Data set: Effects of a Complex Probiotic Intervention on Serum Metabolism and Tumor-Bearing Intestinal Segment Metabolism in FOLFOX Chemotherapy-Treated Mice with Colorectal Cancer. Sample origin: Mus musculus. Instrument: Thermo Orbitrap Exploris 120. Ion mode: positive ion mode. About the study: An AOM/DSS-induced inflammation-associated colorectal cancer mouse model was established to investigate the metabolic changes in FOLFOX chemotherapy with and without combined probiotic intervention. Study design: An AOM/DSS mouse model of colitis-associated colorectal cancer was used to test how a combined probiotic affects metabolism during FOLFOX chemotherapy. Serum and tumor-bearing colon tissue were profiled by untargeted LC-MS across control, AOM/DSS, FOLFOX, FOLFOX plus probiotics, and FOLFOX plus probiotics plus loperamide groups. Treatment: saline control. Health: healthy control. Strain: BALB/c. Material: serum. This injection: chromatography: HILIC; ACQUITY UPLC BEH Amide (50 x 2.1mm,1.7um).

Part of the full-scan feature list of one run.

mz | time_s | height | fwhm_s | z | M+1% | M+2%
534.411 | 203 | 7.4e5 | 3 | - | - | -
976.904 | 203 | 7.4e5 | 3 | - | - | -
894.900 | 203 | 7.3e5 | 3 | - | - | -
481.428 | 203 | 6.1e5 | 3 | - | - | -
542.926 | 203 | 5.9e5 | 4 | - | - | -
344.984 | 203 | 5.9e5 | 5 | - | - | -
790.887 | 203 | 4.9e5 | 3 | - | - | -
872.922 | 203 | 4.5e5 | 3 | - | - | -
321.986 | 203 | 2.8e6 | 3 | - | - | -
462.031 | 203 | 2.5e6 | 3 | - | - | -
545.889 | 203 | 2.0e6 | 3 | - | - | -
403.988 | 203 | 1.9e6 | 2 | - | - | -
692.855 | 203 | 1.8e6 | 3 | - | - | -
216.022 | 203 | 1.6e6 | 2 | - | - | -
256.014 | 203 | 1.5e6 | 2 | - | - | -
463.886 | 203 | 1.5e6 | 3 | - | - | -
380.027 | 203 | 1.4e6 | 3 | - | - | -
610.852 | 203 | 1.4e6 | 5 | - | - | -
663.835 | 203 | 1.3e6 | 2 | - | - | -
626.883 | 203 | 1.2e6 | 4 | - | - | -
361.979 | 203 | 1.2e6 | 3 | - | - | -
451.906 | 203 | 1.2e6 | 3 | - | - | -
557.870 | 203 | 1.1e6 | 3 | - | - | -
516.869 | 203 | 1.1e6 | 3 | - | - | -
786.839 | 203 | 9.4e5 | 3 | - | - | -
730.893 | 203 | 9.3e5 | 4 | - | - | -
812.896 | 203 | 9.1e5 | 4 | - | - | -
475.867 | 203 | 9.0e5 | 3 | - | - | -
569.851 | 203 | 8.9e5 | 2 | - | - | -
279.975 | 203 | 8.2e5 | 3 | - | - | -
648.891 | 203 | 8.2e5 | 4 | - | - | -
487.847 | 203 | 7.9e5 | 3 | - | - | -
443.981 | 203 | 7.7e5 | 3 | - | - | -
752.874 | 203 | 7.6e5 | 3 | - | - | -
525.985 | 203 | 7.5e5 | 2 | - | - | -
708.883 | 203 | 7.0e5 | 3 | - | - | -
670.872 | 203 | 6.7e5 | 3 | - | - | -
427.949 | 203 | 6.6e5 | 3 | - | - | -
460.924 | 203 | 5.8e5 | 3 | - | - | -
482.906 | 203 | 5.6e5 | 3 | - | - | -
898.860 | 203 | 5.3e5 | 3 | - | - | -
446.011 | 204 | 2.1e6 | 2 | - | - | -
551.975 | 204 | 1.3e6 | 2 | - | - | -
544.881 | 204 | 1.3e6 | 5 | - | - | -
504.053 | 204 | 1.3e6 | 3 | - | - | -
298.036 | 204 | 1.2e6 | 3 | - | - | -
652.847 | 204 | 7.2e5 | 4 | - | - | -
345.947 | 204 | 6.3e5 | 4 | - | - | -
566.888 | 204 | 4.0e5 | 3 | - | - | -
814.880 | 204 | 2.8e5 | 3 | - | - | -
216.033 | 205 | 2.3e6 | 3 | - | - | -
321.997 | 205 | 2.0e6 | 3 | - | - | -
90.055 | 205 | 2.0e6 | 4 | - | - | -
387.969 | 205 | 1.6e6 | 3 | - | - | -
282.005 | 205 | 1.3e6 | 3 | - | - | -
528.849 | 205 | 1.3e6 | 7 | - | - | -
133.074 | 205 | 8.2e5 | 2 | - | - | -
493.933 | 205 | 7.6e5 | 2 | - | - | -
954.686 | 205 | 6.7e5 | 4 | - | - | -
541.819 | 205 | 6.1e5 | 3 | - | - | -
588.871 | 205 | 5.2e5 | 4 | - | - | -
605.792 | 205 | 4.6e5 | 2 | - | - | -
385.940 | 205 | 3.9e5 | 5 | - | - | -
665.816 | 205 | 3.5e5 | 2 | - | - | -
672.852 | 205 | 3.2e5 | 3 | - | - | -
908.743 | 205 | 3.2e5 | 3 | - | - | -
484.885 | 205 | 3.0e5 | 5 | - | - | -
758.814 | 205 | 2.7e5 | 4 | - | - | -
426.987 | 205 | 2.5e5 | 4 | - | - | -
170.033 | 205 | 1.9e6 | 2 | - | - | -
462.878 | 205 | 1.7e6 | 5 | - | - | -
400.903 | 205 | 9.8e5 | 5 | - | - | -
634.815 | 205 | 5.2e5 | 5 | - | - | -
506.867 | 205 | 4.4e5 | 5 | - | - | -
590.849 | 205 | 4.3e5 | 5 | - | - | -
932.703 | 205 | 4.1e5 | 4 | - | - | -
144.927 | 205 | 3.8e5 | 8 | - | - | -
740.780 | 205 | 3.4e5 | 3 | - | - | -
824.760 | 205 | 3.0e5 | 3 | - | - | -
656.803 | 205 | 3.0e5 | 3 | - | - | -
826.739 | 205 | 2.8e5 | 4 | - | - | -
802.781 | 205 | 2.8e5 | 3 | - | - | -
144.102 | 205 | 2.7e5 | 3 | - | - | -
252.928 | 205 | 2.5e5 | 5 | - | - | -
696.816 | 205 | 2.5e5 | 4 | - | - | -
568.868 | 205 | 2.4e5 | 4 | - | - | -
707.809 | 205 | 2.2e5 | 4 | - | - | -
729.792 | 205 | 2.1e5 | 3 | - | - | -
491.904 | 205 | 2.0e5 | 4 | - | - | -
424.864 | 206 | 1.4e6 | 5 | - | - | -
265.111 | 206 | 1.2e6 | 10 | - | - | -
318.900 | 206 | 9.8e5 | 5 | - | - | -
530.828 | 206 | 9.2e5 | 5 | - | - | -
614.811 | 206 | 8.6e5 | 5 | - | - | -
592.829 | 206 | 8.5e5 | 5 | - | - | -
402.882 | 206 | 8.3e5 | 5 | - | - | -
120.102 | 206 | 8.1e5 | 14 | - | - | -
698.795 | 206 | 7.3e5 | 5 | - | - | -
568.842 | 206 | 6.6e5 | 5 | - | - | -
636.793 | 206 | 5.4e5 | 5 | - | - | -
262.981 | 206 | 5.2e5 | 8 | - | - | -
126.103 | 206 | 5.0e5 | 3 | - | - | -
804.758 | 206 | 4.3e5 | 5 | - | - | -
718.798 | 206 | 3.2e5 | 4 | - | - | -
780.801 | 206 | 2.9e5 | 4 | - | - | -
208.938 | 206 | 2.7e5 | 4 | - | - | -
749.802 | 206 | 2.1e5 | 3 | - | - | -
180.978 | 206 | 2.0e5 | 13 | - | - | -
948.766 | 206 | 1.8e5 | 3 | - | - | -
247.004 | 206 | 1.8e5 | 7 | - | - | -
253.924 | 206 | 1.6e5 | 12 | - | - | -
630.868 | 206 | 1.5e5 | 4 | - | - | -
926.781 | 206 | 1.3e5 | 3 | - | - | -
972.723 | 206 | 1.2e5 | 3 | - | - | -
888.739 | 206 | 1.1e5 | 3 | - | - | -
486.839 | 207 | 1.3e6 | 5 | - | - | -
552.810 | 207 | 1.1e6 | 5 | - | - | -
508.847 | 207 | 9.2e5 | 5 | - | - | -
676.811 | 207 | 9.0e5 | 5 | - | - | -
176.128 | 207 | 8.8e5 | 3 | - | - | -
654.829 | 207 | 8.0e5 | 5 | 1 | 15 | -
570.846 | 207 | 7.9e5 | 6 | 1 | 13 | -
486.864 | 207 | 7.1e5 | 5 | - | - | -
782.775 | 207 | 6.9e5 | 4 | 1 | 14 | -
822.792 | 207 | 5.0e5 | 4 | 1 | 19 | -
760.793 | 207 | 4.7e5 | 4 | - | - | -
102.091 | 207 | 4.7e5 | 6 | - | - | -
720.775 | 207 | 4.5e5 | 4 | - | - | -
319.895 | 207 | 4.5e5 | 8 | - | - | -
716.829 | 207 | 4.5e5 | 3 | - | - | -
990.759 | 207 | 4.3e5 | 4 | 1 | 31 | -
658.775 | 207 | 4.1e5 | 5 | - | - | -
738.812 | 207 | 4.0e5 | 4 | - | - | -
266.097 | 207 | 3.9e5 | 2 | - | - | -
125.021 | 207 | 3.8e5 | 3 | - | - | -
928.754 | 207 | 3.8e5 | 6 | - | - | -
592.803 | 207 | 3.0e5 | 5 | - | - | -
844.775 | 207 | 2.8e5 | 4 | - | - | -
548.865 | 207 | 2.8e5 | 5 | - | - | -
674.836 | 207 | 2.6e5 | 4 | - | - | -
1012.740 | 207 | 2.5e5 | 3 | - | - | -
791.792 | 207 | 2.4e5 | 3 | - | - | -
917.767 | 207 | 2.3e5 | 3 | - | - | -
764.738 | 207 | 2.2e5 | 3 | - | - | -
950.739 | 207 | 2.2e5 | 4 | - | - | -
864.786 | 207 | 2.2e5 | 3 | - | - | -
833.785 | 207 | 2.0e5 | 3 | - | - | -
853.792 | 207 | 1.9e5 | 3 | - | - | -
1096.720 | 207 | 1.8e5 | 3 | - | - | -
959.756 | 207 | 1.7e5 | 3 | - | - | -
771.784 | 207 | 1.6e5 | 3 | - | - | -
85.028 | 207 | 1.6e5 | 3 | - | - | -
1034.723 | 207 | 1.5e5 | 3 | - | - | -
526.883 | 207 | 1.5e5 | 3 | - | - | -
1085.732 | 207 | 1.5e5 | 3 | - | - | -
981.740 | 207 | 1.4e5 | 3 | - | - | -
441.891 | 207 | 1.4e5 | 6 | - | - | -
742.756 | 207 | 1.4e5 | 4 | - | - | -
1050.780 | 207 | 1.4e5 | 3 | - | - | -
966.797 | 207 | 1.4e5 | 3 | - | - | -
736.832 | 207 | 1.3e5 | 4 | - | - | -
531.825 | 207 | 1.3e5 | 6 | - | - | -
939.749 | 207 | 1.2e5 | 3 | - | - | -
1023.731 | 207 | 1.1e5 | 3 | - | - | -
1118.702 | 207 | 1.1e5 | 4 | - | - | -
727.822 | 207 | 1.1e5 | 3 | - | - | -
332.895 | 207 | 9.7e4 | 6 | - | - | -
823.294 | 207 | 9.4e4 | 3 | 2 | 103 | -
396.848 | 207 | 9.3e4 | 6 | - | - | -
1072.763 | 207 | 8.5e4 | 3 | - | - | -
163.110 | 207 | 7.3e5 | 3 | - | - | -
103.039 | 207 | 7.1e5 | 4 | - | - | -
906.772 | 207 | 5.5e5 | 6 | 1 | 26 | -
632.847 | 207 | 4.8e5 | 5 | - | - | -
800.809 | 207 | 3.5e5 | 5 | 1 | 21 | -
968.778 | 207 | 3.4e5 | 4 | 1 | 27 | -
358.893 | 207 | 3.1e5 | 4 | - | - | -
1052.760 | 207 | 2.8e5 | 4 | 1 | 42 | -
1074.742 | 207 | 2.5e5 | 3 | - | - | -
875.775 | 207 | 2.4e5 | 3 | - | - | -
1136.742 | 207 | 2.3e5 | 3 | - | - | -
1158.725 | 207 | 1.6e5 | 4 | - | - | -
811.802 | 207 | 1.6e5 | 3 | - | - | -
895.785 | 207 | 1.6e5 | 3 | - | - | -
302.974 | 207 | 1.6e5 | 6 | - | - | -
937.775 | 207 | 1.4e5 | 3 | - | - | -
885.791 | 207 | 1.2e5 | 3 | - | - | -
979.768 | 207 | 1.2e5 | 3 | - | - | -
1134.762 | 207 | 1.2e5 | 3 | - | - | -
217.105 | 207 | 1.1e5 | 7 | - | - | -
1116.729 | 207 | 1.0e5 | 3 | - | - | -
507.863 | 207 | 9.9e4 | 5 | - | - | -
398.886 | 207 | 9.8e4 | 3 | - | - | -
160.133 | 207 | 9.2e4 | 6 | - | - | -
907.275 | 207 | 9.2e4 | 3 | 2 | 158 | -
820.814 | 207 | 8.3e4 | 3 | - | - | -
960.259 | 207 | 8.2e4 | 3 | - | - | -
292.876 | 207 | 6.1e4 | 4 | - | - | -
359.888 | 208 | 3.1e5 | 8 | - | - | -
356.856 | 208 | 1.4e5 | 10 | - | - | -
368.946 | 208 | 8.4e4 | 4 | - | - | -
184.920 | 208 | 7.2e4 | 11 | - | - | -
462.821 | 208 | 7.1e4 | 5 | - | - | -
203.139 | 209 | 3.1e5 | 3 | - | - | -
425.859 | 209 | 2.4e5 | 10 | - | - | -
290.884 | 209 | 1.8e5 | 8 | - | - | -
465.852 | 209 | 1.4e5 | 7 | - | - | -
401.898 | 209 | 1.1e5 | 6 | - | - | -
685.203 | 209 | 9.3e4 | 5 | - | - | -
170.117 | 209 | 6.7e4 | 3 | - | - | -
614.484 | 209 | 6.5e4 | 16 | - | - | -
526.431 | 209 | 6.4e4 | 16 | - | - | -
118.061 | 209 | 5.7e5 | 6 | - | - | -
198.124 | 209 | 1.8e5 | 8 | - | - | -
297.144 | 209 | 1.3e5 | 4 | - | - | -
250.892 | 209 | 1.2e5 | 14 | - | - | -
570.458 | 209 | 7.7e4 | 16 | - | - | -
290.269 | 209 | 7.7e4 | 15 | - | - | -
295.129 | 209 | 5.8e4 | 5 | - | - | -
206.117 | 209 | 5.3e4 | 3 | - | - | -
116.082 | 210 | 2.5e6 | 7 | 1 | 4 | -
130.097 | 210 | 1.1e6 | 16 | 1 | 6 | -
99.055 | 210 | 9.9e5 | 8 | 1 | 4 | -
76.076 | 210 | 4.6e5 | 15 | - | - | -
330.191 | 210 | 1.8e5 | 2 | - | - | -
147.090 | 210 | 1.7e5 | 2 | - | - | -
125.082 | 210 | 1.7e5 | 17 | - | - | -
153.063 | 210 | 8.5e4 | 10 | - | - | -
109.076 | 210 | 7.8e4 | 14 | - | - | -
188.128 | 210 | 6.8e4 | 9 | - | - | -
170.033 | 210 | 6.8e4 | 6 | - | - | -
204.134 | 210 | 6.3e4 | 9 | - | - | -
144.102 | 211 | 2.1e6 | 3 | 1 | 7 | -
288.075 | 211 | 1.1e6 | 3 | - | - | -
310.057 | 211 | 6.9e5 | 3 | - | - | -
332.039 | 211 | 4.3e5 | 2 | - | - | -
190.119 | 211 | 2.9e5 | 24 | - | - | -
255.097 | 211 | 2.1e5 | 12 | - | - | -
203.053 | 211 | 1.6e5 | 7 | - | - | -
123.055 | 211 | 1.5e5 | 14 | - | - | -
273.181 | 211 | 1.2e5 | 3 | - | - | -
126.022 | 211 | 9.0e4 | 2 | - | - | -
190.097 | 211 | 8.3e4 | 15 | - | - | -
132.083 | 211 | 6.3e4 | 5 | - | - | -
70.065 | 211 | 3.9e5 | 16 | - | - | -
197.090 | 211 | 2.1e5 | 6 | - | - | -
127.098 | 211 | 2.0e5 | 14 | - | - | -
204.123 | 211 | 2.0e5 | 20 | - | - | -
71.060 | 211 | 1.8e5 | 8 | - | - | -
143.082 | 211 | 1.6e5 | 12 | - | - | -
75.055 | 211 | 1.5e5 | 11 | - | - | -
261.144 | 211 | 1.4e5 | 5 | - | - | -
199.119 | 211 | 1.1e5 | 5 | - | - | -
158.165 | 211 | 7.3e4 | 15 | - | - | -
305.128 | 211 | 6.7e4 | 3 | - | - | -
129.066 | 212 | 2.0e6 | 5 | 1 | 5 | -
175.108 | 212 | 5.0e5 | 9 | 1 | 6 | -
365.105 | 212 | 4.4e5 | 3 | - | - | -
111.055 | 212 | 3.4e5 | 16 | - | - | -
99.092 | 212 | 1.6e5 | 18 | - | - | -
157.097 | 212 | 8.6e4 | 5 | - | - | -
124.087 | 212 | 8.5e4 | 7 | - | - | -
259.092 | 212 | 6.6e4 | 6 | - | - | -
156.102 | 213 | 4.7e5 | 4 | - | - | -
132.066 | 213 | 3.2e5 | 14 | - | - | -
278.076 | 213 | 3.1e5 | 6 | - | - | -
367.143 | 213 | 2.7e5 | 3 | - | - | -
143.093 | 213 | 2.3e5 | 13 | - | - | -
197.140 | 213 | 1.1e5 | 16 | - | - | -
246.133 | 213 | 9.6e4 | 15 | - | - | -
153.088 | 213 | 7.3e4 | 13 | - | - | -
142.086 | 213 | 6.2e4 | 13 | - | - | -
256.094 | 214 | 1.1e6 | 8 | 1 | 9 | -
190.144 | 214 | 2.9e5 | 5 | - | - | -
143.118 | 214 | 2.3e5 | 6 | - | - | -
231.145 | 214 | 2.0e5 | 3 | - | - | -
173.103 | 214 | 1.9e5 | 14 | - | - | -
406.132 | 214 | 1.5e5 | 3 | - | - | -
158.013 | 214 | 1.4e5 | 84 | - | - | -
84.081 | 214 | 1.2e5 | 16 | - | - | -
429.210 | 214 | 1.2e5 | 15 | - | - | -
180.102 | 214 | 8.8e4 | 5 | - | - | -
316.188 | 214 | 8.2e4 | 14 | - | - | -
279.093 | 214 | 6.8e4 | 15 | - | - | -
270.156 | 214 | 5.4e4 | 7 | - | - | -
281.150 | 215 | 9.3e5 | 3 | - | - | -
250.178 | 215 | 1.8e5 | 15 | - | - | -
173.071 | 215 | 1.3e5 | 39 | - | - | -
85.076 | 215 | 1.2e5 | 18 | - | - | -
197.103 | 215 | 1.1e5 | 3 | - | - | -
266.173 | 215 | 8.8e4 | 14 | - | - | -
155.045 | 215 | 8.5e4 | 13 | - | - | -
338.342 | 215 | 7.1e4 | 17 | - | - | -
103.050 | 215 | 6.9e4 | 12 | - | - | -
280.162 | 215 | 6.5e4 | 16 | - | - | -
117.066 | 215 | 8.6e5 | 6 | 1 | 8 | -
74.096 | 215 | 8.2e5 | 15 | 1 | 5 | -
121.079 | 215 | 1.7e5 | 7 | - | - | -
215.139 | 215 | 1.5e5 | 4 | - | - | -
192.102 | 215 | 9.3e4 | 4 | - | - | -
194.102 | 215 | 8.8e4 | 4 | - | - | -
114.077 | 215 | 7.7e4 | 12 | - | - | -
275.277 | 215 | 7.1e4 | 15 | - | - | -
149.041 | 215 | 6.5e4 | 3 | - | - | -
198.112 | 215 | 6.5e4 | 4 | - | - | -
160.108 | 216 | 1.5e6 | 3 | - | - | -
279.051 | 216 | 6.1e5 | 3 | - | - | -
122.076 | 216 | 5.4e5 | 6 | - | - | -
95.060 | 216 | 3.9e5 | 7 | - | - | -
170.025 | 216 | 3.8e5 | 3 | - | - | -
88.022 | 216 | 3.7e5 | 5 | - | - | -
120.011 | 216 | 2.9e5 | 3 | - | - | -
149.042 | 216 | 2.9e5 | 2 | - | - | -
204.003 | 216 | 2.7e5 | 3 | - | - | -
224.068 | 216 | 2.5e5 | 3 | - | - | -
181.028 | 216 | 2.0e5 | 39 | - | - | -
74.006 | 216 | 1.7e5 | 3 | - | - | -
185.998 | 216 | 1.4e5 | 3 | - | - | -
188.082 | 216 | 1.2e5 | 15 | - | - | -
102.001 | 216 | 7.7e4 | 3 | - | - | -
139.123 | 216 | 6.1e4 | 14 | - | - | -
170.129 | 216 | 6.0e4 | 13 | - | - | -
200.103 | 216 | 5.8e4 | 4 | - | - | -
141.066 | 216 | 5.8e4 | 13 | - | - | -
184.108 | 216 | 5.7e4 | 12 | - | - | -
104.071 | 217 | 8.6e5 | 6 | - | - | -
330.191 | 217 | 3.5e5 | 3 | - | - | -
86.060 | 217 | 2.3e5 | 4 | - | - | -
87.044 | 217 | 2.0e5 | 6 | - | - | -
102.066 | 217 | 1.5e5 | 13 | - | - | -
140.118 | 217 | 1.2e5 | 14 | - | - | -
214.112 | 217 | 1.1e5 | 10 | - | - | -
164.029 | 217 | 8.1e4 | 14 | - | - | -
331.932 | 217 | 5.3e4 | 6 | - | - | -
93.082 | 218 | 2.5e6 | 3 | - | - | -
92.098 | 218 | 2.1e6 | 3 | - | - | -
109.102 | 218 | 1.5e5 | 3 | - | - | -
98.071 | 218 | 1.2e5 | 15 | - | - | -
73.059 | 218 | 1.1e5 | 3 | - | - | -
179.118 | 218 | 1.0e5 | 15 | - | - | -
209.128 | 218 | 9.5e4 | 3 | - | - | -
125.107 | 218 | 8.0e4 | 14 | - | - | -
202.071 | 218 | 6.7e4 | 6 | - | - | -
241.155 | 219 | 2.4e6 | 4 | 1 | 13 | -
174.087 | 219 | 8.5e5 | 8 | 1 | 8 | -
276.155 | 219 | 6.5e5 | 3 | - | - | -
231.170 | 219 | 4.7e5 | 2 | - | - | -
203.114 | 219 | 3.9e5 | 7 | - | - | -
145.109 | 219 | 3.0e5 | 13 | - | - | -
189.123 | 219 | 2.7e5 | 3 | - | - | -
216.134 | 219 | 2.3e5 | 5 | - | - | -
165.051 | 219 | 2.2e5 | 88 | - | - | -
128.082 | 219 | 1.7e5 | 13 | - | - | -
157.061 | 219 | 1.1e5 | 8 | - | - | -
106.086 | 219 | 1.1e5 | 14 | - | - | -
139.062 | 219 | 1.0e5 | 14 | - | - | -
125.071 | 219 | 9.8e4 | 15 | - | - | -
217.154 | 219 | 9.1e4 | 4 | - | - | -
195.123 | 219 | 8.9e4 | 13 | - | - | -
203.150 | 219 | 8.7e4 | 14 | - | - | -
76.039 | 219 | 8.6e4 | 9 | - | - | -
89.071 | 219 | 7.6e4 | 14 | - | - | -
159.088 | 219 | 5.7e4 | 10 | - | - | -
294.050 | 219 | 5.6e4 | 10 | - | - | -
113.071 | 219 | 5.6e4 | 14 | - | - | -
182.092 | 219 | 5.5e4 | 13 | - | - | -
168.077 | 219 | 5.4e4 | 12 | - | - | -
120.066 | 220 | 1.4e6 | 10 | 1 | 5 | -
283.083 | 220 | 1.2e6 | 3 | - | - | -
84.044 | 220 | 1.2e6 | 3 | - | - | -
166.053 | 220 | 8.5e5 | 7 | 1 | 5 | -
244.075 | 220 | 8.2e5 | 3 | - | - | -
114.066 | 220 | 5.7e5 | 15 | - | - | -
281.150 | 220 | 5.3e5 | 4 | - | - | -
261.102 | 220 | 4.7e5 | 3 | - | - | -
220.106 | 220 | 4.0e5 | 3 | - | - | -
189.160 | 220 | 2.6e5 | 38 | - | - | -
299.057 | 220 | 2.6e5 | 3 | - | - | -
184.133 | 220 | 2.5e5 | 5 | - | - | -
317.056 | 220 | 1.5e5 | 5 | - | - | -
236.080 | 220 | 1.5e5 | 3 | - | - | -
132.113 | 220 | 1.5e5 | 5 | - | - | -
188.176 | 220 | 1.5e5 | 18 | - | - | -
115.087 | 220 | 1.3e5 | 7 | - | - | -
141.077 | 220 | 1.1e5 | 14 | - | - | -
81.045 | 220 | 1.0e5 | 14 | - | - | -
131.081 | 220 | 8.0e4 | 13 | - | - | -
145.097 | 220 | 7.7e4 | 7 | - | - | -
100.112 | 220 | 7.7e4 | 16 | - | - | -
165.066 | 220 | 7.7e4 | 13 | - | - | -
108.056 | 220 | 7.2e4 | 14 | - | - | -
150.058 | 220 | 6.5e4 | 14 | - | - | -
365.105 | 220 | 5.5e4 | 5 | - | - | -
138.077 | 220 | 5.4e4 | 13 | - | - | -
318.191 | 220 | 2.0e6 | 3 | 1 | 14 | -
171.113 | 220 | 1.7e5 | 4 | - | - | -
166.086 | 220 | 1.3e5 | 12 | - | - | -
257.161 | 220 | 1.1e5 | 5 | - | - | -
137.107 | 220 | 8.9e4 | 14 | - | - | -
317.179 | 220 | 7.8e4 | 6 | - | - | -
